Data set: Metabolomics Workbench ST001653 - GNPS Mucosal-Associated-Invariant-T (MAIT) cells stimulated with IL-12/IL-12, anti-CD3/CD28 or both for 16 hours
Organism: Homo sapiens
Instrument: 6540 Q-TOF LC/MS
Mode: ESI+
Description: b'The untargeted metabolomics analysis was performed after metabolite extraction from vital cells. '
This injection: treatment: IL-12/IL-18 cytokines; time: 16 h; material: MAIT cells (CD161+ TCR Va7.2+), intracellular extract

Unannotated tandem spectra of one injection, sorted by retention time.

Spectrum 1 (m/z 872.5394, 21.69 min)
strong (>30%): 804.549 805.555
medium (5-30%): 86.097 254.153 302.170 353.241 621.475 673.914 706.796 734.109 806.555 807.181 850.870 851.200 851.539 851.874 857.532 866.896 872.536
weak (<5%): 493.278 746.478 806.817

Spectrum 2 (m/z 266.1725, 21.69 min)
strong (>30%): 85.997 90.974 101.060 209.117
medium (5-30%): 93.071 101.103 116.126 236.121 237.113 266.169
weak (<5%): 91.010

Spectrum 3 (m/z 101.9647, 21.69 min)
strong (>30%): 60.082
medium (5-30%): 69.294 75.017

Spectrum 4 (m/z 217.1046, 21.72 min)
strong (>30%): 80.948 108.009 118.906
medium (5-30%): 144.907 203.140 205.178
weak (<5%): 205.887

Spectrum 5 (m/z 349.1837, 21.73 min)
strong (>30%): 349.184
medium (5-30%): 73.063 90.975 93.070 187.109 254.038
weak (<5%): 73.092 91.016 93.097 254.053 265.145 269.274 319.224 333.001

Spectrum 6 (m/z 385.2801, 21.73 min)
strong (>30%): 82.947 85.101 87.042 106.063 166.999 185.007 233.040 299.180 371.226
medium (5-30%): 89.063 106.105 109.096 233.069 237.230 282.874 339.716 370.888
weak (<5%): 106.120

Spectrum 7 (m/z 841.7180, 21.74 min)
strong (>30%): 821.512 821.852 841.720
medium (5-30%): 89.060 145.121 177.114 189.147 222.234 271.187 278.853 337.259 355.141 416.795 565.520 624.845 685.836 801.826 812.560 821.153 822.182 822.524 826.890

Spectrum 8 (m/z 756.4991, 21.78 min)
strong (>30%): 67.015 73.064 86.094 89.059 133.086 134.087 145.123 146.979 184.071 244.163 288.696 484.377 565.346 677.163 698.481 702.432 722.103 724.691 740.429 742.446 745.429 756.488

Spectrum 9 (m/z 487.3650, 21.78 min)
strong (>30%): 71.086 128.142 311.181 372.234 389.261 487.368
medium (5-30%): 111.005 121.100 146.908 156.000 156.109 189.087 205.953 213.105 216.924 241.039 251.162 329.246 355.148 367.257 389.675 484.289

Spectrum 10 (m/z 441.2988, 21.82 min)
strong (>30%): 441.298
medium (5-30%): 60.056 111.042 315.158 361.319
weak (<5%): 81.032 119.046 143.099 220.932 238.845 258.231 264.186 294.176 309.275 316.155 316.862 326.822 358.336 387.233 409.216 409.301 412.303

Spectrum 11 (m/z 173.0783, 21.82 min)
strong (>30%): 74.932 117.082
medium (5-30%): 144.091 147.869
weak (<5%): 84.957 134.060

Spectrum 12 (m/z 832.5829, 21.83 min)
strong (>30%): 832.585
medium (5-30%): 145.122 146.123 175.134 184.069 291.220 300.724 305.194 424.889 455.328 468.775 547.350 639.336 649.510 744.793 750.720 773.499 777.485 791.482 792.167 811.507 811.834

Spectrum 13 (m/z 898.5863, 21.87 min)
strong (>30%): 898.586
medium (5-30%): 89.058 147.130 174.121 226.948 288.915 369.235 619.399 724.941 765.441 830.555 831.843 832.584 833.586
weak (<5%): 580.819 764.833 773.495 785.586 831.568 845.861 865.512 868.635

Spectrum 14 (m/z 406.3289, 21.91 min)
strong (>30%): 360.323 361.326 406.329
medium (5-30%): 81.018 90.976 94.026 250.178
weak (<5%): 62.982 67.003 133.084 186.219 249.161 251.183 331.184 360.405 362.333

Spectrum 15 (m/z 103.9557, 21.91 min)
strong (>30%): 60.081 77.039
medium (5-30%): 60.096 77.243
weak (<5%): 77.078

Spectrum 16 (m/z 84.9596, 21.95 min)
strong (>30%): 75.579
medium (5-30%): 63.829

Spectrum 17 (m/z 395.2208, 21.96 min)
strong (>30%): 98.959 134.091 141.124 155.037 157.030 160.991 170.994 172.988 181.049 185.008 187.006 199.026 209.084 213.041 215.036 243.069 311.179 314.169 364.208 395.215
medium (5-30%): 85.996 158.995

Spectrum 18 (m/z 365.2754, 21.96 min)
strong (>30%): 131.083 210.190 218.951 307.271 321.120 347.337 365.278
medium (5-30%): 126.925 131.116 160.206 177.086 179.106 262.210 271.242 277.095 283.941 295.198 321.174 325.266 325.287 337.258 338.153

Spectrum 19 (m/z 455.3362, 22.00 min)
strong (>30%): 455.335
medium (5-30%): 81.031 89.060 147.099 283.260 421.308 425.230
weak (<5%): 81.046 160.118 186.899 273.058 281.224 283.165 301.210 363.446 390.357 410.210 414.276 425.207 431.436 431.724

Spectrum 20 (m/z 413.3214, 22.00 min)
strong (>30%): 413.321
medium (5-30%): 64.016 89.061 90.977 98.032 109.025 177.091 181.082 222.148 237.041 319.191 386.274
weak (<5%): 80.949 89.078 175.143 222.838 238.985 302.141 310.220 338.285 357.142 368.193

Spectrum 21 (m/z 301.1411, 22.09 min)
strong (>30%): 88.021 88.074 89.058 112.095 223.072
medium (5-30%): 80.997 81.052 89.085 91.053 225.912 272.167 280.279
weak (<5%): 112.119 204.016 270.059

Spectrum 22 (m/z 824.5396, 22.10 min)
strong (>30%): 756.549 757.555
medium (5-30%): 89.060 146.983 573.482 697.477 758.552 808.508 824.537
weak (<5%): 87.080 129.091 206.160 226.949 311.289 595.396 704.436 758.096 787.496 796.839 802.186 804.860 805.480

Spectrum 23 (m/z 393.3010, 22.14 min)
strong (>30%): 80.949 85.100 112.990 129.987 133.088 188.024 214.921 217.120 247.125 279.210 313.166 320.217 327.226 328.226 363.102
medium (5-30%): 143.847 196.073 215.058 290.244 293.175 306.791 336.306

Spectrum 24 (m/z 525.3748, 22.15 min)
strong (>30%): 525.377
medium (5-30%): 89.060 128.873 129.091 208.139 353.231 457.181 513.902 515.810 516.314 516.732 517.299
weak (<5%): 133.086 137.136 193.896 213.146 307.227 324.220 329.197 403.260 511.825 519.655

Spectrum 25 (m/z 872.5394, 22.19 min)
strong (>30%): 804.552 805.553 872.546
medium (5-30%): 89.059 147.101 226.952 296.148 303.985 562.207 621.488 622.482 672.525 673.535 756.553 765.515 787.458 788.653 805.465 806.554 831.346 846.211 851.180

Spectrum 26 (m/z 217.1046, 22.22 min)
strong (>30%): 80.947 82.945 217.103
medium (5-30%): 115.053 118.068 133.052
weak (<5%): 80.986 82.984 94.917 118.098 133.083 143.153 203.011

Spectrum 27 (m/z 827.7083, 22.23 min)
strong (>30%): 827.709
medium (5-30%): 93.031 177.111 186.123 218.118 315.157 339.223 405.242 470.819 541.333 647.495 669.420 673.433 685.411 686.417 795.043 797.626 806.172 806.601 806.843 812.001 812.252

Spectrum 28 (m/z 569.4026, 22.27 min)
strong (>30%): 569.403
medium (5-30%): 89.060
weak (<5%): 101.095 220.131 253.161 278.176 353.201 362.718 369.217 401.247 435.017 543.670 549.132

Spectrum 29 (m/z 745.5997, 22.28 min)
strong (>30%): 745.603
medium (5-30%): 133.086 145.121 172.110 212.134 393.926 452.276 484.845 602.707 680.414 706.680 723.461 723.794 728.455 728.930 731.704 732.216 736.206
weak (<5%): 73.064 117.091 605.543 694.096

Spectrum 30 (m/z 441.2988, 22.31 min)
strong (>30%): 90.976 95.047 185.071 220.045 231.095 236.927 276.801 276.869 315.162 359.312 374.994 383.069 404.310 411.201
medium (5-30%): 97.099 181.160 205.261 281.819 286.183 317.300 318.206 409.171

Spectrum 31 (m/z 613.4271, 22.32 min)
strong (>30%): 613.429
medium (5-30%): 67.014 87.042 89.059 133.089 146.126 173.097 177.111 201.129 211.055 244.152 303.195 321.192 389.215 454.279 519.325 534.522 534.551 552.596 596.128 596.614 600.967

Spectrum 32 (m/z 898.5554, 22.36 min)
strong (>30%): 830.567
medium (5-30%): 122.033 133.084 226.953 240.138 271.147 304.893 309.184 541.053 628.764 628.845 696.846 763.162 771.483 807.574 830.431 831.568 832.580 833.578 844.452 898.551
weak (<5%): 711.425

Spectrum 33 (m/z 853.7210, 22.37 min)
strong (>30%): 853.724
medium (5-30%): 123.040 218.920 222.082 322.213 362.207 430.905 442.869 447.901 457.325 510.836 514.883 541.309 599.503 680.459 720.031 733.803 797.509 830.856 831.198 831.532 832.533

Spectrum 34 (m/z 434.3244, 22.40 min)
strong (>30%): 218.116 314.172 388.317 434.324
medium (5-30%): 67.013 82.943 90.978 111.978 229.071 229.935 262.881 334.247 389.324 414.435 414.505
weak (<5%): 263.058 334.266 432.417

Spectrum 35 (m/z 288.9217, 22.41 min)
strong (>30%): 90.976 95.008 219.139
medium (5-30%): 61.884 82.957 107.086 171.867 227.211 227.857 233.092 235.111
weak (<5%): 82.974 91.016 95.026 146.906 219.178 245.194

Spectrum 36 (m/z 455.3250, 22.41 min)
strong (>30%): 455.324
medium (5-30%): 97.025 133.084 135.044 139.110 199.093 201.123 257.133 269.137 304.890 309.207 315.154 339.156 366.729 400.025 409.254 425.227
weak (<5%): 259.942 260.949 312.054 411.354 422.324

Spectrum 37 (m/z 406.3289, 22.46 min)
strong (>30%): 68.993 80.946 137.005 140.906 142.938 150.085 291.119 296.198 360.324 362.297
medium (5-30%): 93.083 158.994 160.118 163.011 206.150 272.952 280.857 293.226 295.215 339.668 360.814 406.330

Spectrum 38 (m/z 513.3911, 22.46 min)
strong (>30%): 223.142 406.781 489.790 513.389
medium (5-30%): 67.053 89.057 279.185 282.878 299.190 299.312 312.894 340.233 344.230 374.218 437.297 456.785 464.365 470.330 475.342 482.369 495.380 496.387

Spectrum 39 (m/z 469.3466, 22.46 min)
strong (>30%): 67.017 69.068 90.978 129.988 217.025 265.964 290.822 323.270 329.166 337.193 369.270
medium (5-30%): 112.075 158.964 217.054 319.056 320.257 329.209 339.238 400.294 408.788

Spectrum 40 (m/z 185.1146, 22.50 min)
strong (>30%): 74.095 98.961 99.969 100.957 101.964 130.158
medium (5-30%): 60.938 97.990 100.969 128.964 131.048
weak (<5%): 84.957 99.122 100.021 100.048 100.105 101.001 101.063 107.014 132.843

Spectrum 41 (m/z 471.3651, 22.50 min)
strong (>30%): 471.365
medium (5-30%): 109.061 145.121 158.962 411.304
weak (<5%): 64.977 80.945 90.977 116.022 158.994 165.088 195.057 200.057 200.947 208.184 217.075 222.078 287.062 306.206 323.246 363.787 407.251

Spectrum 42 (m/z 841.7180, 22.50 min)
strong (>30%): 841.722
medium (5-30%): 80.946 242.929 697.360 757.474 783.645 785.520 821.192
weak (<5%): 107.086 145.121 226.951 292.912 352.212 374.975 490.210 563.934 580.345 638.790 783.859 800.671 827.015 827.825

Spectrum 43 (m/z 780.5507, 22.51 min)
strong (>30%): 86.095 139.034 184.074 253.154 757.776 763.815 780.559
medium (5-30%): 146.979 180.088 230.149 253.104 285.167 291.215 349.191 440.874 457.359 508.434 597.382 623.419 681.403 743.611 757.475

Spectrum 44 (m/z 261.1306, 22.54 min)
strong (>30%): 261.131
medium (5-30%): 80.947 85.099
weak (<5%): 75.045 80.976 216.193 253.069

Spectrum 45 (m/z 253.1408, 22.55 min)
strong (>30%): 79.055 89.057 167.001 192.127 195.098
medium (5-30%): 79.079 167.058 192.167 195.140 223.168
weak (<5%): 192.187

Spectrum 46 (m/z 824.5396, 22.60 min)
strong (>30%): 756.548 757.554
medium (5-30%): 86.094 262.920 322.243 330.198 383.822 390.304 433.323 506.879 620.823 652.420 666.410 697.485 710.702 724.701 756.726 758.556 771.743 801.509 801.845 808.235

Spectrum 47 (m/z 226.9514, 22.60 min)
strong (>30%): 84.960 90.977 101.966 102.952 108.040 131.084
medium (5-30%): 81.067 96.925 99.080 102.018 171.114
weak (<5%): 81.106 102.983 119.145

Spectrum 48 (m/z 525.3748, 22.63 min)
strong (>30%): 525.377
medium (5-30%): 71.982 89.060 133.085 139.037 139.074 145.121 230.147 267.159 353.229 376.852 505.099 512.322
weak (<5%): 197.972 281.187 306.183 310.205 480.370

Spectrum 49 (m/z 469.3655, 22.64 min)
strong (>30%): 80.945 99.118 149.095 163.114 172.114 199.946 239.238 243.135 309.089 354.759 363.793 382.837 383.865 408.289 431.395
medium (5-30%): 187.976 199.957 408.311

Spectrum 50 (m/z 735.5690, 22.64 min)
strong (>30%): 184.073 735.576
medium (5-30%): 61.085 74.097 193.084 227.045 269.095 283.226 324.149 345.168 361.207 369.316 384.319 414.865 506.726 698.684 709.450 710.127 714.439 717.927 720.075 720.444

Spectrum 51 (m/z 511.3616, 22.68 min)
strong (>30%): 511.366
medium (5-30%): 80.947 81.032 82.942 89.059 90.975 145.119 199.096 238.907 254.009 281.167 305.223 313.137 359.253 405.304 413.302 443.347 448.800 455.346 465.381 481.358 507.318

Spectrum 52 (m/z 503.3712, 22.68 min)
strong (>30%): 439.318 471.347
medium (5-30%): 67.013 90.977 179.085 204.085 220.935 331.116 332.230 349.824 360.255 363.784 369.919 371.793 385.176 399.181 470.235 503.365
weak (<5%): 139.072 295.261 359.652 440.993

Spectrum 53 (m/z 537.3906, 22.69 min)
strong (>30%): 537.394
medium (5-30%): 80.948 89.059 133.088 137.058 148.062 164.149 195.875 218.921 231.089 233.070 240.897 253.102 273.914 277.800 366.721 367.248 473.308 497.340 508.810 518.922 533.318

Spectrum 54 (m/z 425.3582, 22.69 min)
strong (>30%): 90.976 95.087 225.103 425.361
medium (5-30%): 60.044 169.045 214.911 220.935 221.191 235.202 261.096 316.798 325.135 326.183 343.188 353.241 358.150 365.191 365.734 365.927 366.276
weak (<5%): 222.256

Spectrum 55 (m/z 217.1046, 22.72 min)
strong (>30%): 86.974 88.075 217.102
medium (5-30%): 87.016 88.105 99.043 124.975 133.124 174.195

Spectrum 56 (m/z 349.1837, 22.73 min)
strong (>30%): 349.183
medium (5-30%): 80.946 90.978 99.044 123.040 131.962 218.174 220.931 227.057
weak (<5%): 85.098 123.062 123.084 153.093 247.065 249.104 310.213 310.808

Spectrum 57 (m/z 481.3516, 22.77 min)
strong (>30%): 481.348
medium (5-30%): 80.946 111.044 123.081 145.122 167.069 173.010 298.757 307.185 309.210 354.079 361.786 365.276 450.243 463.355
weak (<5%): 115.872 145.855 288.912 314.795 335.865 441.136 442.293

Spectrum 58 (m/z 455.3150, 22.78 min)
strong (>30%): 284.848 455.322
medium (5-30%): 62.981 80.949 83.085 148.085 169.082 237.144 256.890 257.243 266.833 344.782 363.789 398.798 399.180 409.787 414.284 424.302 429.283
weak (<5%): 63.033 365.129 414.201

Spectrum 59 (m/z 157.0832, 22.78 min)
strong (>30%): 72.986 84.960 88.014
medium (5-30%): 76.996 77.007 84.984 85.002
weak (<5%): 73.010

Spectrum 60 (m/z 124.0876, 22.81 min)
strong (>30%): 84.960
medium (5-30%): 83.937
weak (<5%): 84.999 85.012

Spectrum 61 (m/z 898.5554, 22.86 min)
strong (>30%): 538.805 830.560 831.562 832.585
medium (5-30%): 90.975 303.188 510.789 628.847 647.503 648.730 669.007 766.736 823.560 830.671 832.408 832.670 832.998 836.747 837.559 844.537 880.775 898.565

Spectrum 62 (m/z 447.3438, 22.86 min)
strong (>30%): 80.947 90.974 178.931 262.960 292.768 395.255 431.260
medium (5-30%): 135.868 244.840 256.224 274.848 284.842 315.296 344.971 367.146 388.257 392.467 416.832 420.515 423.389 432.162 447.339

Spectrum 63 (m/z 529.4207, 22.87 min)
strong (>30%): 230.903 503.805 529.422
medium (5-30%): 80.947 90.975 96.128 181.045 209.937 216.920 284.853 315.811 325.933 382.687 389.194 400.857 410.894 501.322 526.343
weak (<5%): 445.754 453.100 469.572 525.972
